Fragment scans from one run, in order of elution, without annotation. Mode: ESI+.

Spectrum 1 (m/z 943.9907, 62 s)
peak(395.4747, 12) peak(424.4859, 6) peak(463.0181, 11) peak(546.3637, 6) peak(578.5972, 8) peak(596.7095, 5) peak(610.3105, 6) peak(615.8444, 12) peak(618.6261, 9) peak(632.0540, 5)
peak(648.9842, 12) peak(744.0535, 5) peak(769.0077, 5) peak(788.8500, 7) peak(798.8497, 5) peak(815.3895, 7) peak(817.8247, 8) peak(883.4627, 6) peak(902.0224, 6) peak(920.5107, 7)
peak(928.1992, 6) peak(943.9910, 100)

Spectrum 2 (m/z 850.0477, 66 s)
peak(199.0541, 5) peak(249.1823, 12) peak(256.8171, 8) peak(260.0889, 4) peak(356.1105, 6) peak(356.8459, 5) peak(543.9617, 5) peak(546.4751, 6) peak(546.7045, 6) peak(582.9971, 6)
peak(591.9467, 5) peak(597.3356, 5) peak(623.4407, 10) peak(665.1029, 5) peak(666.2847, 6) peak(675.9803, 19) peak(684.2809, 8) peak(692.1795, 5) peak(716.0494, 5) peak(800.8467, 8)
peak(807.9965, 100) peak(809.0049, 37)

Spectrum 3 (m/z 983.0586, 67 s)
peak(249.1595, 10) peak(311.1174, 11) peak(311.2416, 7) peak(425.0703, 12) peak(445.2442, 6) peak(476.9969, 6) peak(556.8438, 6) peak(570.7750, 9) peak(577.2385, 6) peak(590.9418, 8)
peak(607.9561, 7) peak(622.8675, 10) peak(652.4929, 7) peak(653.9210, 7) peak(691.9169, 7) peak(705.8535, 6) peak(760.0690, 7) peak(790.0001, 8) peak(791.5027, 7) peak(812.7725, 7)
peak(922.0173, 100) peak(923.0143, 10)

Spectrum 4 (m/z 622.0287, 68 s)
peak(249.1515, 5) peak(288.9221, 5) peak(294.8722, 4) peak(308.9315, 6) peak(331.9622, 5) peak(353.0437, 5) peak(374.9225, 4) peak(382.1543, 5) peak(403.8324, 6) peak(413.0346, 7)
peak(424.8164, 7) peak(428.1192, 6) peak(436.9508, 5) peak(470.9328, 5) peak(477.9890, 16) peak(505.0318, 4) peak(540.0010, 12) peak(541.0012, 11) peak(547.9647, 5) peak(554.7547, 5)
peak(558.0231, 10) peak(622.0275, 100)

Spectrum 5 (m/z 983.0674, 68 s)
peak(199.0567, 10) peak(249.1617, 11) peak(332.9938, 7) peak(340.9301, 13) peak(423.0621, 11) peak(528.9152, 9) peak(602.0953, 7) peak(607.8943, 8) peak(634.6379, 12) peak(640.4805, 8)
peak(665.9929, 7) peak(684.4393, 12) peak(706.9573, 9) peak(712.8772, 8) peak(725.2855, 8) peak(742.9332, 7) peak(811.9943, 7) peak(813.0576, 9) peak(840.3369, 8) peak(922.0116, 100)
peak(923.0154, 27) peak(924.0145, 9)

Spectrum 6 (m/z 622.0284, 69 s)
peak(208.9940, 7) peak(266.1525, 9) peak(268.9739, 7) peak(277.0657, 11) peak(281.1115, 8) peak(333.0551, 13) peak(341.0416, 8) peak(356.7258, 7) peak(360.0998, 7) peak(367.2104, 7)
peak(398.9170, 11) peak(398.9793, 12) peak(413.2595, 8) peak(448.9914, 12) peak(457.9853, 9) peak(475.9797, 8) peak(503.1369, 7) peak(540.0149, 15) peak(541.0148, 12) peak(558.0447, 7)
peak(603.2582, 7) peak(622.0251, 100)

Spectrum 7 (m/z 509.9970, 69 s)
peak(217.1214, 17) peak(221.0351, 14) peak(249.1568, 100) peak(274.1167, 15) peak(276.1087, 15) peak(281.1774, 15) peak(288.1227, 15) peak(294.9804, 19) peak(310.0027, 8) peak(311.1837, 9)
peak(349.1837, 10) peak(362.8340, 20) peak(368.0065, 19) peak(381.8907, 11) peak(407.0507, 11) peak(408.8584, 11) peak(424.4810, 30) peak(451.4935, 30) peak(480.4959, 16) peak(483.3513, 18)

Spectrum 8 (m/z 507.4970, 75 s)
peak(249.1565, 100) peak(250.1690, 13) peak(282.9328, 12) peak(291.0724, 18) peak(296.9626, 21) peak(299.1149, 16) peak(305.1045, 11) peak(308.9213, 15) peak(314.0840, 14) peak(315.0987, 13)
peak(351.0930, 15) peak(352.1546, 16) peak(357.9681, 13) peak(360.8455, 24) peak(380.1661, 12) peak(384.0160, 11) peak(400.9715, 19) peak(407.8723, 14) peak(410.9569, 17) peak(428.9461, 18)
peak(433.9861, 15) peak(462.9033, 11)

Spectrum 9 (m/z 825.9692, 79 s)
peak(188.0607, 10) peak(315.1627, 11) peak(330.9113, 11) peak(331.9854, 13) peak(335.2039, 16) peak(352.9126, 9) peak(382.0685, 11) peak(440.9883, 9) peak(449.9238, 8) peak(480.9669, 12)
peak(499.9595, 11) peak(571.1791, 11) peak(573.0870, 10) peak(615.6638, 8) peak(620.9609, 11) peak(658.0172, 8) peak(675.9478, 9) peak(688.0992, 9) peak(693.8192, 10) peak(723.8351, 9)
peak(783.9293, 12) peak(825.9675, 100)

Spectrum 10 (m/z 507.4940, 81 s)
peak(217.1224, 17) peak(229.9186, 6) peak(246.1680, 12) peak(249.1561, 100) peak(274.9888, 8) peak(284.1224, 15) peak(296.0784, 7) peak(301.0859, 10) peak(306.9975, 12) peak(312.9391, 4)
peak(354.4166, 9) peak(354.9220, 10) peak(359.2331, 12) peak(361.8336, 7) peak(363.0727, 13) peak(379.1561, 9) peak(433.0371, 15) peak(453.9390, 9) peak(488.9738, 7)

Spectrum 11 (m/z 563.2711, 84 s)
peak(209.1187, 13) peak(249.1586, 100) peak(261.0690, 8) peak(265.1515, 8) peak(280.0132, 9) peak(291.0558, 10) peak(312.0634, 9) peak(312.9449, 7) peak(337.1066, 19) peak(339.0935, 4)
peak(356.0044, 14) peak(360.9788, 11) peak(377.0320, 5) peak(391.0211, 10) peak(401.0034, 11) peak(407.0483, 10) peak(420.1753, 8) peak(433.0078, 12) peak(481.7671, 12) peak(483.9571, 10)
peak(530.9113, 8) peak(554.8865, 5)

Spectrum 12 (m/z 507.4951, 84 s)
peak(227.1729, 13) peak(247.0327, 15) peak(249.1599, 100) peak(250.0316, 13) peak(250.1675, 15) peak(265.1224, 14) peak(267.1087, 14) peak(273.1714, 10) peak(276.9532, 9) peak(302.1017, 13)
peak(361.9505, 11) peak(368.8187, 17) peak(368.9886, 26) peak(374.8864, 8) peak(391.1525, 11) peak(395.4834, 20) peak(406.8737, 8) peak(414.4516, 23) peak(422.0100, 19) peak(436.0321, 17)
peak(453.9395, 14) peak(458.9383, 15)

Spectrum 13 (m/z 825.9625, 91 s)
peak(176.0307, 19) peak(182.0842, 18) peak(198.1312, 14) peak(234.1094, 14) peak(239.0795, 12) peak(283.1149, 13) peak(352.0209, 12) peak(367.1537, 12) peak(374.9183, 22) peak(400.8609, 12)
peak(430.9631, 18) peak(485.9724, 12) peak(501.1288, 17) peak(528.9227, 12) peak(530.1946, 22) peak(581.4383, 12) peak(587.9932, 15) peak(592.0737, 12) peak(634.6655, 13) peak(696.8923, 16)
peak(754.0571, 14) peak(825.9617, 100)

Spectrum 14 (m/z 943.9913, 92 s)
peak(323.6766, 12) peak(332.7745, 8) peak(424.0036, 7) peak(427.0397, 8) peak(454.9410, 6) peak(505.1875, 7) peak(570.7407, 10) peak(571.0988, 10) peak(590.9805, 8) peak(619.7377, 6)
peak(620.1242, 7) peak(624.7119, 7) peak(635.7302, 8) peak(677.0970, 7) peak(691.0199, 8) peak(692.8717, 9) peak(722.9518, 8) peak(750.2134, 8) peak(761.1922, 12) peak(772.1725, 7)
peak(804.9023, 8) peak(943.9888, 100)

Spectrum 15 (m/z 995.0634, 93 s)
peak(281.2136, 12) peak(283.1013, 17) peak(409.0875, 18) peak(475.1021, 10) peak(568.8090, 11) peak(579.8141, 9) peak(592.5480, 8) peak(603.7518, 11) peak(609.8633, 8) peak(637.1000, 9)
peak(650.1941, 13) peak(662.0810, 9) peak(675.2656, 9) peak(697.8226, 8) peak(822.6567, 9) peak(822.8265, 8) peak(857.0009, 14) peak(921.1358, 11) peak(922.0196, 100) peak(922.6434, 8)
peak(923.0180, 29) peak(923.9990, 15)

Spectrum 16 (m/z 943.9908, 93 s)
peak(283.1144, 5) peak(301.1121, 6) peak(355.1636, 6) peak(408.9657, 7) peak(494.9608, 7) peak(515.1851, 5) peak(548.5919, 6) peak(567.0710, 7) peak(570.9138, 8) peak(575.8986, 6)
peak(590.1039, 6) peak(594.1266, 6) peak(598.2334, 10) peak(612.9732, 8) peak(660.9910, 8) peak(681.3721, 6) peak(688.9437, 7) peak(697.4711, 8) peak(713.6350, 7) peak(825.7720, 8)
peak(940.0219, 6) peak(943.9932, 100)

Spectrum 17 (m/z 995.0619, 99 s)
peak(328.9878, 14) peak(399.9632, 22) peak(445.1066, 15) peak(489.9596, 8) peak(574.7033, 15) peak(595.1622, 13) peak(610.0986, 12) peak(639.8763, 12) peak(643.9047, 11) peak(670.0255, 13)
peak(684.8402, 9) peak(693.8665, 18) peak(743.0620, 12) peak(766.7793, 10) peak(767.0760, 18) peak(774.9596, 11) peak(854.6375, 12) peak(921.9421, 13) peak(922.0135, 100) peak(922.0763, 24)
peak(923.0189, 58) peak(982.6818, 14)

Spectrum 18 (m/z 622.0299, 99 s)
peak(219.0320, 4) peak(322.0385, 5) peak(340.1843, 5) peak(352.9151, 6) peak(353.9507, 6) peak(363.2340, 5) peak(379.0473, 4) peak(400.7924, 5) peak(413.9804, 6) peak(434.9247, 5)
peak(452.0926, 5) peak(467.1452, 4) peak(477.9886, 12) peak(478.9727, 4) peak(487.2580, 7) peak(498.8235, 7) peak(540.0012, 10) peak(541.0021, 4) peak(558.0150, 11) peak(593.9301, 5)
peak(602.2175, 5) peak(622.0270, 100)

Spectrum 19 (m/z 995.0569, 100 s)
peak(258.0282, 5) peak(433.1924, 8) peak(516.0115, 8) peak(572.7199, 7) peak(592.9490, 6) peak(593.0546, 6) peak(657.2394, 7) peak(662.1121, 5) peak(671.7397, 7) peak(671.8505, 6)
peak(691.9553, 8) peak(703.4720, 14) peak(743.0964, 7) peak(748.9500, 12) peak(775.0220, 7) peak(776.1547, 6) peak(800.8729, 8) peak(918.9940, 5) peak(922.0103, 100) peak(923.0345, 14)
peak(965.5331, 5) peak(992.6142, 7)

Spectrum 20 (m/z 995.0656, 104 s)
peak(283.1607, 10) peak(424.4695, 10) peak(528.2585, 7) peak(538.8557, 6) peak(570.6603, 11) peak(572.2439, 9) peak(639.1946, 12) peak(641.7061, 8) peak(744.7235, 8) peak(757.2798, 11)
peak(769.9195, 8) peak(780.6912, 6) peak(810.6311, 6) peak(814.1513, 8) peak(820.4444, 6) peak(841.9731, 7) peak(914.1282, 6) peak(921.9366, 8) peak(922.0076, 100) peak(922.9913, 30)
peak(924.0160, 6) peak(955.8838, 13)

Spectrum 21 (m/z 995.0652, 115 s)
peak(294.0679, 12) peak(355.9867, 11) peak(454.7996, 12) peak(507.1001, 5) peak(565.9041, 8) peak(581.5999, 11) peak(614.9177, 16) peak(629.9851, 7) peak(670.1702, 4) peak(740.1592, 7)
peak(759.1013, 7) peak(804.9980, 7) peak(806.1269, 5) peak(883.6036, 9) peak(894.9794, 6) peak(904.0846, 9) peak(908.2049, 4) peak(922.0047, 100) peak(923.0229, 40) peak(923.3804, 6)
peak(924.0162, 8) peak(952.7527, 6)

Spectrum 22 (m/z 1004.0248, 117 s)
peak(183.1054, 9) peak(261.0994, 15) peak(287.9283, 9) peak(318.0226, 16) peak(639.1300, 12) peak(659.7013, 9) peak(685.5876, 13) peak(732.9211, 8) peak(737.9879, 11) peak(748.6137, 12)
peak(752.6827, 11) peak(796.3915, 10) peak(796.7699, 15) peak(801.0411, 12) peak(828.8901, 10) peak(836.0303, 8) peak(852.4254, 10) peak(870.0841, 14) peak(902.0074, 8) peak(943.9982, 100)
peak(945.0104, 15) peak(998.2267, 10)

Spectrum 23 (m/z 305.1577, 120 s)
peak(201.0013, 15) peak(251.1763, 10) peak(288.1162, 10) peak(289.0126, 8) peak(303.1443, 12) peak(305.1576, 100)

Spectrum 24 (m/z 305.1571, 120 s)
peak(189.1287, 15) peak(220.0678, 14) peak(233.0726, 14) peak(242.9846, 14) peak(245.2056, 14) peak(249.1028, 5) peak(265.0102, 9) peak(280.2570, 7) peak(287.0728, 9) peak(305.1569, 100)

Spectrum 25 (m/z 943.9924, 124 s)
peak(216.0304, 9) peak(239.1283, 7) peak(302.9765, 16) peak(315.1899, 11) peak(451.8784, 6) peak(460.8518, 10) peak(471.1096, 8) peak(522.9064, 8) peak(528.8480, 7) peak(545.9612, 9)
peak(579.8307, 7) peak(590.7125, 7) peak(616.9414, 6) peak(649.7517, 5) peak(657.9683, 8) peak(722.9728, 8) peak(793.0183, 5) peak(799.2450, 6) peak(816.0783, 8) peak(817.1334, 6)
peak(862.9238, 5) peak(943.9863, 100)

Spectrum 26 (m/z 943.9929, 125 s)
peak(215.0265, 7) peak(227.0745, 10) peak(424.4689, 8) peak(445.0065, 7) peak(455.0260, 5) peak(508.8776, 10) peak(555.1600, 6) peak(556.7451, 5) peak(561.7695, 7) peak(595.9409, 9)
peak(615.3820, 6) peak(622.8403, 5) peak(623.0490, 5) peak(632.9500, 8) peak(638.5042, 6) peak(651.3140, 8) peak(697.8591, 7) peak(720.6918, 10) peak(742.9733, 5) peak(846.8883, 6)
peak(867.8947, 6) peak(943.9845, 100)

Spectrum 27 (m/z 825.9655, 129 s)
peak(215.0300, 28) peak(219.0649, 13) peak(267.1951, 13) peak(272.9348, 26) peak(373.9738, 15) peak(476.8381, 16) peak(478.9176, 14) peak(488.0943, 10) peak(553.8445, 13) peak(553.8806, 11)
peak(612.0204, 9) peak(626.9110, 10) peak(637.1343, 12) peak(642.2179, 10) peak(652.0160, 13) peak(653.9113, 14) peak(661.3618, 21) peak(693.9380, 12) peak(718.7812, 10) peak(732.1317, 16)
peak(822.0005, 44) peak(825.9705, 100)

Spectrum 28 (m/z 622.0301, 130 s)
peak(280.7844, 4) peak(309.0009, 7) peak(318.9895, 6) peak(339.1433, 5) peak(351.9498, 7) peak(376.8735, 3) peak(391.0412, 5) peak(398.9282, 5) peak(415.9756, 4) peak(418.9068, 3)
peak(442.0732, 3) peak(448.1975, 4) peak(453.1456, 5) peak(468.2267, 5) peak(493.1779, 4) peak(540.0037, 12) peak(542.0137, 5) peak(559.2100, 4) peak(561.9581, 3) peak(563.2592, 6)
peak(606.0655, 5) peak(622.0331, 100)

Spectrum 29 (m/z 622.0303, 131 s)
peak(248.9810, 9) peak(268.9752, 6) peak(272.9390, 7) peak(308.9417, 6) peak(336.9471, 7) peak(356.9921, 7) peak(361.9599, 8) peak(396.9401, 6) peak(398.1880, 11) peak(415.0002, 9)
peak(417.9049, 8) peak(424.8562, 7) peak(460.0014, 9) peak(468.8278, 7) peak(476.1107, 8) peak(478.1531, 11) peak(481.9357, 7) peak(501.0345, 7) peak(530.9189, 9) peak(540.0114, 15)
peak(558.0202, 7) peak(622.0303, 100)

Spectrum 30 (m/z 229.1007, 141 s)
peak(181.0983, 100) peak(181.1397, 7) peak(182.1063, 24) peak(183.0909, 12) peak(188.0750, 10)

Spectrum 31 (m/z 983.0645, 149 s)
peak(345.0444, 5) peak(441.5360, 5) peak(584.6978, 4) peak(616.1562, 4) peak(621.1463, 5) peak(662.9202, 5) peak(674.7993, 5) peak(763.0036, 4) peak(768.1368, 5) peak(848.0867, 4)
peak(922.0080, 100) peak(923.0065, 24) peak(924.0242, 14) peak(944.9602, 5)

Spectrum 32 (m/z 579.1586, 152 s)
peak(173.1259, 11) peak(212.1000, 14) peak(235.1143, 13) peak(276.1124, 10) peak(293.1295, 11) peak(301.0749, 100) peak(302.0735, 20) peak(303.0854, 12) peak(311.1938, 11) peak(314.1818, 10)
peak(348.8787, 8) peak(352.2915, 11) peak(373.1563, 11) peak(381.9242, 10) peak(388.8247, 12) peak(421.4509, 14) peak(441.0982, 9) peak(452.2119, 13) peak(459.2096, 10) peak(469.2004, 13)
peak(474.2702, 13) peak(575.1008, 8)

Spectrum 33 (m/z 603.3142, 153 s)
peak(197.1290, 23) peak(228.1040, 19) peak(244.1304, 100) peak(261.1383, 16) peak(296.1291, 17) peak(323.0538, 12) peak(324.9275, 12) peak(325.9556, 10) peak(346.0246, 19) peak(349.1682, 14)
peak(386.7786, 13) peak(408.9745, 21) peak(420.0211, 11) peak(426.2137, 10) peak(450.9284, 10) peak(478.1046, 12) peak(511.0998, 12) peak(538.2362, 10) peak(551.0350, 12) peak(568.1709, 15)
peak(570.2617, 14) peak(594.2089, 18)

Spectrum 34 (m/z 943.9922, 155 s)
peak(301.0756, 15) peak(341.1760, 7) peak(470.9489, 8) peak(474.1911, 7) peak(483.1950, 8) peak(485.1671, 8) peak(508.8600, 8) peak(524.2092, 8) peak(570.8030, 8) peak(625.4961, 8)
peak(653.9164, 8) peak(658.0602, 7) peak(658.3073, 7) peak(668.3856, 9) peak(691.1537, 7) peak(691.8682, 10) peak(710.3475, 9) peak(737.2072, 12) peak(782.4088, 7) peak(913.6036, 11)
peak(923.0126, 10) peak(943.9833, 100)

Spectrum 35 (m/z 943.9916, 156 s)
peak(301.0702, 11) peak(323.0575, 12) peak(379.1082, 12) peak(455.1827, 9) peak(468.1293, 11) peak(498.4865, 13) peak(500.1919, 7) peak(504.0154, 17) peak(512.2613, 16) peak(616.8421, 10)
peak(653.0728, 8) peak(660.2610, 10) peak(687.0134, 11) peak(691.6390, 11) peak(701.4575, 10) peak(711.4861, 10) peak(738.6663, 19) peak(742.9998, 15) peak(760.5067, 9) peak(776.1639, 11)
peak(885.2274, 8) peak(943.9879, 100)

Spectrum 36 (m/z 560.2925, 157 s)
peak(184.1475, 10) peak(187.1004, 7) peak(188.0717, 7) peak(203.1009, 35) peak(217.1180, 100) peak(218.1158, 10) peak(231.0979, 64) peak(232.1112, 10) peak(233.1031, 7) peak(253.1194, 7)
peak(274.0997, 7) peak(279.0944, 10) peak(295.0621, 7) peak(304.0324, 8) peak(309.1494, 7) peak(332.1122, 8) peak(350.9314, 10) peak(357.0492, 9) peak(370.0514, 10) peak(381.0618, 8)
peak(418.1107, 9) peak(481.2629, 8)

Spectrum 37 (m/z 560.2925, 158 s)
peak(203.1009, 59) peak(211.2244, 10) peak(217.1170, 86) peak(217.1468, 9) peak(218.1228, 15) peak(223.9998, 9) peak(229.1643, 8) peak(231.0976, 100) peak(232.1049, 13) peak(243.0592, 10)
peak(301.0713, 21) peak(314.1001, 10) peak(325.0080, 9) peak(328.8272, 8) peak(352.1378, 8) peak(390.1663, 10) peak(390.9897, 8) peak(395.1132, 7) peak(438.1885, 8) peak(440.1029, 11)
peak(445.5336, 11) peak(535.2128, 9)

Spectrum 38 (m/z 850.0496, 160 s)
peak(250.9164, 8) peak(253.9915, 8) peak(393.2398, 5) peak(396.9088, 5) peak(431.2466, 6) peak(466.8788, 6) peak(505.6055, 5) peak(514.0703, 5) peak(529.1772, 7) peak(556.1642, 4)
peak(585.1693, 5) peak(589.9049, 6) peak(624.7781, 7) peak(630.7974, 6) peak(639.3256, 6) peak(675.9819, 13) peak(694.0228, 5) peak(695.8713, 4) peak(708.2854, 5) peak(808.0001, 100)
peak(808.9948, 24)

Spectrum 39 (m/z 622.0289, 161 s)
peak(269.9913, 7) peak(290.9228, 7) peak(299.0905, 7) peak(312.0815, 7) peak(345.9110, 8) peak(402.9353, 7) peak(412.1318, 7) peak(416.9701, 9) peak(432.0923, 7) peak(436.0695, 8)
peak(448.9743, 9) peak(476.0045, 12) peak(510.5561, 16) peak(519.0745, 7) peak(540.0086, 19) peak(549.0717, 9) peak(558.0111, 12) peak(581.1644, 7) peak(585.3765, 17) peak(593.1622, 10)
peak(619.2774, 8) peak(622.0292, 100)

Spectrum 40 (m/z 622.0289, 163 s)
peak(243.0261, 6) peak(259.1653, 7) peak(292.9659, 7) peak(299.1627, 8) peak(323.1730, 7) peak(328.9202, 7) peak(337.1404, 9) peak(341.1159, 8) peak(342.2257, 6) peak(410.0325, 9)
peak(414.9086, 9) peak(443.1645, 7) peak(477.9913, 12) peak(481.0590, 9) peak(513.1881, 6) peak(519.2266, 8) peak(535.6171, 6) peak(540.0023, 19) peak(562.0563, 7) peak(585.3887, 7)
peak(619.2658, 13) peak(622.0299, 100)

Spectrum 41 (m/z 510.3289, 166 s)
peak(171.1482, 36) peak(183.1538, 18) peak(199.1451, 72) peak(213.1255, 100) peak(217.1086, 24) peak(225.1230, 21) peak(227.0373, 21) peak(227.1722, 18) peak(233.1306, 16) peak(267.9923, 16)
peak(281.0035, 21) peak(284.2190, 18) peak(285.0610, 20) peak(299.1621, 17) peak(302.1363, 18) peak(321.1045, 15) peak(331.1553, 25) peak(337.1945, 16) peak(346.9564, 17) peak(353.1741, 19)
peak(385.1367, 28) peak(453.9469, 17)

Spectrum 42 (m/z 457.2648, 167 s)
peak(181.0692, 9) peak(198.0762, 7) peak(201.1208, 32) peak(209.0916, 25) peak(229.1237, 8) peak(229.1527, 100) peak(230.1225, 15) peak(233.0719, 24) peak(244.1255, 8) peak(272.9887, 7)
peak(275.1273, 8) peak(277.0859, 9) peak(292.0003, 8) peak(322.9698, 10) peak(342.1933, 8) peak(363.1242, 14) peak(377.1668, 8) peak(387.1622, 8) peak(413.1734, 8) peak(419.0153, 9)
peak(436.8766, 9) peak(438.2050, 8)

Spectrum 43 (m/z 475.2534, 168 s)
peak(197.1239, 21) peak(197.1486, 15) peak(205.1017, 16) peak(211.1396, 17) peak(215.1473, 19) peak(233.1286, 96) peak(236.0105, 18) peak(261.1234, 100) peak(262.1234, 12) peak(269.9736, 12)
peak(271.1294, 13) peak(275.1882, 14) peak(279.1336, 58) peak(281.1328, 14) peak(347.2170, 20) peak(360.1971, 17) peak(377.1964, 17) peak(416.1704, 14) peak(422.2026, 13) peak(450.6848, 12)
peak(453.2425, 12) peak(462.1935, 12)

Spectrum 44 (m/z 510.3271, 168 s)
peak(171.1436, 10) peak(197.0499, 8) peak(199.1429, 31) peak(208.1637, 11) peak(213.1236, 100) peak(215.1315, 11) peak(245.1299, 9) peak(247.1007, 9) peak(263.0924, 11) peak(287.0301, 9)
peak(296.9331, 9) peak(304.9774, 9) peak(310.1367, 9) peak(312.9595, 9) peak(318.0946, 10) peak(333.1085, 8) peak(341.9290, 9) peak(380.1845, 12) peak(397.2085, 9) peak(410.1090, 9)
peak(410.2280, 11) peak(413.1828, 11)

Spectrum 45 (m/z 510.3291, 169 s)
peak(171.1492, 14) peak(183.1142, 14) peak(213.1237, 100) peak(214.1231, 24) peak(244.1290, 12) peak(244.1698, 11) peak(252.1378, 11) peak(269.1130, 13) peak(278.0738, 10) peak(284.1202, 11)
peak(298.2037, 14) peak(303.1192, 12) peak(330.9545, 11) peak(334.0684, 13) peak(335.2036, 14) peak(344.1425, 12) peak(356.0498, 11) peak(360.1067, 17) peak(424.4768, 15) peak(448.1792, 11)
peak(491.1946, 12) peak(492.2045, 12)

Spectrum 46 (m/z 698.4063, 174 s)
peak(183.1463, 14) peak(183.2187, 7) peak(211.1434, 45) peak(212.1464, 13) peak(215.1329, 8) peak(217.1237, 12) peak(229.0588, 7) peak(250.1913, 8) peak(268.1636, 16) peak(294.1790, 12)
peak(295.1840, 11) peak(312.1924, 100) peak(318.1667, 27) peak(319.1691, 9) peak(350.9573, 10) peak(365.2253, 7) peak(383.0602, 8) peak(383.2262, 26) peak(448.2055, 8) peak(470.8663, 9)
peak(528.3130, 40) peak(529.2974, 13)

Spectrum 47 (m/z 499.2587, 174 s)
peak(208.1079, 9) peak(213.1263, 10) peak(217.1186, 35) peak(229.1522, 8) peak(266.1246, 18) peak(272.1402, 15) peak(296.1644, 12) peak(314.1759, 16) peak(319.2051, 9) peak(332.1731, 10)
peak(339.2030, 9) peak(346.1532, 20) peak(347.1427, 9) peak(358.9515, 10) peak(363.1736, 13) peak(364.1705, 8) peak(446.2142, 17) peak(455.2124, 8) peak(474.2082, 100) peak(475.2173, 31)
peak(477.2456, 9) peak(497.2094, 8)

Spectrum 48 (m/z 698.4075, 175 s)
peak(183.1468, 10) peak(211.1409, 12) peak(217.1219, 20) peak(218.0674, 10) peak(233.1215, 8) peak(237.1905, 9) peak(257.2336, 14) peak(268.1623, 18) peak(282.1953, 9) peak(294.1840, 19)
peak(312.1925, 100) peak(313.2067, 22) peak(318.1615, 30) peak(319.1699, 24) peak(354.2535, 13) peak(383.2236, 13) peak(446.9107, 13) peak(482.2910, 8) peak(506.0489, 11) peak(510.3011, 9)
peak(519.2039, 10) peak(528.2986, 36)

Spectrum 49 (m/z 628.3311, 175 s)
peak(186.1264, 32) peak(203.1012, 20) peak(224.1077, 24) peak(243.1342, 53) peak(244.1672, 33) peak(277.0930, 22) peak(284.1252, 74) peak(299.0156, 21) peak(302.1337, 29) peak(307.1041, 18)
peak(323.0884, 25) peak(383.1352, 30) peak(389.1048, 23) peak(415.2219, 100) peak(416.2131, 24) peak(449.8603, 20) peak(453.1607, 21) peak(458.9615, 19) peak(470.1916, 23) peak(481.2765, 21)
peak(558.9582, 24) peak(568.2329, 21)

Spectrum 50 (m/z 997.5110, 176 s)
peak(302.0915, 17) peak(347.3163, 18) peak(443.1816, 22) peak(472.4540, 32) peak(474.2072, 50) peak(610.5803, 21) peak(656.3358, 21) peak(665.6641, 19) peak(670.3469, 25) peak(684.3452, 100)
peak(685.3465, 38) peak(689.2562, 18) peak(731.2552, 20) peak(731.4503, 18) peak(758.5881, 17) peak(827.4454, 21) peak(851.2220, 17) peak(901.2872, 22) peak(922.0225, 41) peak(922.0778, 35)
peak(980.4816, 30) peak(997.5001, 77)

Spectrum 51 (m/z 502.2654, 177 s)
peak(181.1356, 22) peak(186.1311, 21) peak(222.1199, 34) peak(229.0387, 19) peak(240.1328, 54) peak(256.0969, 19) peak(263.1356, 26) peak(304.1614, 23) peak(314.1760, 33) peak(341.1875, 20)
peak(343.1894, 22) peak(346.1487, 86) peak(359.2117, 33) peak(363.1765, 68) peak(364.1791, 35) peak(369.1975, 21) peak(387.2088, 75) peak(446.1577, 19) peak(446.2196, 20) peak(447.2196, 36)
peak(474.2083, 100) peak(479.1898, 19)

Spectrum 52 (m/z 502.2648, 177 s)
peak(217.1177, 38) peak(233.0697, 19) peak(240.1369, 100) peak(241.1304, 28) peak(263.1383, 22) peak(278.1007, 19) peak(328.1477, 20) peak(346.1543, 49) peak(347.1569, 24) peak(351.6659, 18)
peak(361.0301, 20) peak(363.1806, 24) peak(369.1865, 48) peak(370.1976, 17) peak(387.2092, 28) peak(437.2303, 22) peak(447.2184, 22) peak(453.2167, 24) peak(457.1599, 17) peak(474.2058, 51)
peak(475.2184, 21) peak(488.6558, 19)

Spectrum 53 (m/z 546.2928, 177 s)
peak(211.1459, 10) peak(218.1259, 24) peak(219.1130, 10) peak(233.1295, 100) peak(234.1260, 10) peak(257.0208, 12) peak(261.1210, 39) peak(261.1829, 11) peak(263.1255, 11) peak(268.1672, 30)
peak(269.9932, 10) peak(308.9474, 10) peak(320.1298, 10) peak(337.1066, 13) peak(341.1823, 14) peak(349.2224, 10) peak(387.1947, 12) peak(420.1635, 10) peak(472.2852, 11) peak(479.2086, 11)
peak(485.3575, 13) peak(510.1991, 10)

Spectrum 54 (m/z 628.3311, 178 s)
peak(197.1531, 15) peak(243.1352, 22) peak(256.1376, 26) peak(261.1453, 17) peak(262.1652, 19) peak(281.1246, 21) peak(284.1209, 34) peak(318.1758, 23) peak(334.0989, 18) peak(362.9863, 15)
peak(368.9231, 14) peak(371.9727, 14) peak(397.2256, 16) peak(415.2166, 100) peak(454.6656, 14) peak(456.1335, 14) peak(485.0955, 17) peak(515.2444, 15) peak(516.7816, 18) peak(559.0665, 19)
peak(565.1492, 14) peak(565.2804, 16)

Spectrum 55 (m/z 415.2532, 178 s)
peak(168.0679, 16) peak(189.0199, 19) peak(202.1044, 48) peak(210.0777, 15) peak(213.0825, 15) peak(215.0248, 15) peak(216.1252, 100) peak(229.9987, 20) peak(233.1352, 15) peak(244.0068, 14)
peak(247.0048, 15) peak(253.9862, 18) peak(255.1436, 17) peak(264.0689, 16) peak(266.9767, 13) peak(267.0467, 15) peak(297.1364, 19) peak(347.1239, 14) peak(364.1590, 13) peak(378.2584, 14)
peak(400.1037, 17) peak(404.1675, 20)

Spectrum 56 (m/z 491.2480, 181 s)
peak(167.0766, 19) peak(201.1253, 26) peak(207.0997, 11) peak(213.0873, 15) peak(217.1298, 15) peak(233.1119, 12) peak(249.1647, 16) peak(254.0367, 13) peak(254.1444, 11) peak(263.1399, 100)
peak(264.1289, 11) peak(277.0729, 12) peak(285.1111, 11) peak(293.9824, 15) peak(311.2141, 14) peak(319.1304, 11) peak(387.2311, 12) peak(391.0126, 12) peak(392.0441, 11) peak(413.6630, 15)
peak(470.2101, 11) peak(489.2256, 10)

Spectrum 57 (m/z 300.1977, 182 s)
peak(184.1763, 11) peak(185.0775, 12) peak(193.1399, 16) peak(201.0766, 12) peak(201.8554, 10) peak(202.1075, 100) peak(216.1232, 49) peak(222.0764, 6) peak(228.1198, 9) peak(233.0481, 8)
peak(239.0911, 52) peak(242.1400, 19) peak(243.0240, 7) peak(243.1445, 14) peak(244.1426, 10) peak(251.1842, 10) peak(254.1021, 9) peak(256.1542, 8) peak(268.2039, 9) peak(282.0966, 7)
peak(283.1129, 12) peak(298.1914, 6)

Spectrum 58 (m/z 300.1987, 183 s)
peak(183.0293, 8) peak(184.1544, 6) peak(193.1371, 13) peak(197.1293, 6) peak(202.1077, 100) peak(216.1245, 24) peak(217.1185, 16) peak(236.1147, 7) peak(239.0912, 47) peak(253.1930, 7)
peak(255.1183, 6) peak(263.0768, 7) peak(263.1344, 8) peak(265.1478, 5) peak(283.1125, 5) peak(283.9089, 8) peak(284.1823, 5) peak(287.1149, 5)

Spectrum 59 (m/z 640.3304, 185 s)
peak(198.1231, 44) peak(225.1215, 16) peak(226.1152, 31) peak(243.1372, 43) peak(256.1273, 37) peak(257.0990, 17) peak(263.0945, 18) peak(284.1267, 100) peak(293.0783, 18) peak(302.1471, 21)
peak(318.1664, 19) peak(341.1864, 23) peak(349.1134, 16) peak(360.0836, 17) peak(392.1892, 16) peak(397.2046, 33) peak(415.2161, 93) peak(416.2202, 53) peak(428.1608, 16) peak(582.3399, 15)
peak(596.1812, 16) peak(597.1071, 15)

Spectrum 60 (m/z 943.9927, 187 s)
peak(225.1200, 15) peak(314.1917, 15) peak(317.1399, 11) peak(500.9402, 11) peak(597.9030, 12) peak(638.5802, 20) peak(670.1861, 19) peak(710.5019, 20) peak(713.6574, 12) peak(716.1247, 16)
peak(722.0562, 11) peak(726.6074, 13) peak(729.1605, 14) peak(735.1333, 17) peak(735.3508, 20) peak(760.4819, 13) peak(798.3301, 11) peak(823.3396, 11) peak(847.0253, 11) peak(896.9124, 12)
peak(923.3460, 13) peak(943.9911, 100)

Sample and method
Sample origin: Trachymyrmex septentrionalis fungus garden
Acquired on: maXis
Sample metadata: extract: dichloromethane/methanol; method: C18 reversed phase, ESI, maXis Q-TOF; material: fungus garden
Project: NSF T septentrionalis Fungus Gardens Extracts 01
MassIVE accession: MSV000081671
